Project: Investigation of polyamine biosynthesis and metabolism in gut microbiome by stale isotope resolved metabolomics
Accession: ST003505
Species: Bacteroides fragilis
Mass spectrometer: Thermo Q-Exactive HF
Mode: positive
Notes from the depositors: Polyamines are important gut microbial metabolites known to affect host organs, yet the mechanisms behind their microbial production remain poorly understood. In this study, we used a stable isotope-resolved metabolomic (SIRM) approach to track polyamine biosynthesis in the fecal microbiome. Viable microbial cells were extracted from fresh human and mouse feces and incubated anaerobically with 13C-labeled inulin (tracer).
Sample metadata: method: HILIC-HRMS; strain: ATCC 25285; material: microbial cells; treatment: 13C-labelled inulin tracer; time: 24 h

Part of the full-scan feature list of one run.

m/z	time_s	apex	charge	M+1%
284.026	623	8.2e5	1	10
59.061	624	2.3e6	-	-
248.161	624	2.3e6	1	11
244.129	624	1.7e6	-	-
365.106	624	1.2e6	-	-
242.125	624	7.6e5	-	-
343.173	624	1.3e6	1	14
336.048	624	5.0e5	-	-
179.608	624	3.4e5	-	-
241.130	624	2.3e5	-	-
388.182	625	5.7e5	-	-
277.140	625	2.3e5	-	-
306.186	626	2.2e5	-	-
317.182	626	1.0e6	1	16
159.095	626	4.1e5	-	-
106.087	627	1.2e6	-	-
101.080	627	5.4e5	-	-
122.097	627	3.6e5	1	16
105.070	627	2.3e5	-	-
472.214	627	2.2e5	1	34
134.081	627	2.1e5	-	-
263.160	627	2.2e5	-	-
258.145	628	2.3e6	1	13
235.093	628	1.4e6	1	10
358.209	628	3.8e5	1	22
185.116	628	2.7e5	-	-
349.172	628	2.1e5	-	-
492.750	629	2.8e5	-	-
59.061	629	2.0e6	-	-
232.129	629	5.7e5	-	-
234.043	629	3.3e5	-	-
232.166	631	2.5e5	-	-
445.565	631	2.2e5	3	67
205.119	632	2.7e5	-	-
294.641	632	5.7e5	-	-
101.080	632	5.6e5	-	-
492.249	632	4.8e5	-	-
235.039	633	9.2e5	1	9
260.172	633	4.4e5	-	-
397.399	633	2.1e5	-	-
